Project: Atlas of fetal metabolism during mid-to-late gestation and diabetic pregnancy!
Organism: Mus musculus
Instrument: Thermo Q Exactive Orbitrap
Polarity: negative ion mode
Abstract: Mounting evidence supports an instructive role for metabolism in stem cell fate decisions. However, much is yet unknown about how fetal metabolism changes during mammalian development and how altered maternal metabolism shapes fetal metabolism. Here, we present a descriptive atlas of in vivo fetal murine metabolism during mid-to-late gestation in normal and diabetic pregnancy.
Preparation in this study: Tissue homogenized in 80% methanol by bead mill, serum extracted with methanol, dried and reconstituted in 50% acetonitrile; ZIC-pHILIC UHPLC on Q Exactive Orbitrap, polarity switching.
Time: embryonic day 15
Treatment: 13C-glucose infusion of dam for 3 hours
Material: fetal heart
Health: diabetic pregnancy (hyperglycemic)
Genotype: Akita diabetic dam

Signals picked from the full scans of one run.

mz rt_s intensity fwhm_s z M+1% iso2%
182.9292 489 3.9e4 90 - - -
286.1301 489 3.7e4 25 - - -
99.0072 489 3.5e4 28 - - -
283.0979 489 3.5e4 22 - - -
156.0656 489 3.4e4 31 - - -
241.2169 489 3.2e4 107 - - -
242.0793 489 3.2e4 12 - - -
188.9616 489 3.1e4 12 - - -
249.1491 489 2.9e4 91 - - -
488.1609 489 2.7e4 18 - - -
388.0641 489 2.6e4 13 - - -
381.2019 489 2.6e4 34 - - -
320.0105 489 2.5e4 18 - - -
296.0818 489 2.3e4 13 - - -
174.0307 492 2.0e5 19 - - -
659.2302 492 2.0e5 15 1 31 -
131.0814 492 1.1e5 22 - - -
357.1333 492 9.7e4 22 - - -
213.0161 492 6.8e4 22 - - -
146.0601 492 6.3e4 22 - - -
294.0509 492 5.9e4 13 - - -
202.0025 492 5.4e4 25 - - -
365.1239 492 4.8e4 13 - - -
245.0559 492 3.8e4 15 - - -
184.0007 492 3.5e4 15 - - -
180.9511 492 3.5e4 28 - - -
680.2145 492 3.2e4 15 - - -
230.9856 492 2.2e4 67 - - -
337.0627 492 2.2e4 19 - - -
146.0651 495 2.0e5 25 - - -
174.0464 495 1.6e5 22 - - -
267.0719 495 1.5e5 25 - - -
462.1487 495 9.4e4 16 1 44 -
174.0693 495 8.4e4 16 - - -
343.0902 495 7.2e4 16 - - -
279.0829 495 6.6e4 16 - - -
96.9585 495 5.2e4 13 - - -
157.0133 495 3.3e4 28 - - -
304.1147 495 3.1e4 19 - - -
223.0276 495 2.9e4 28 - - -
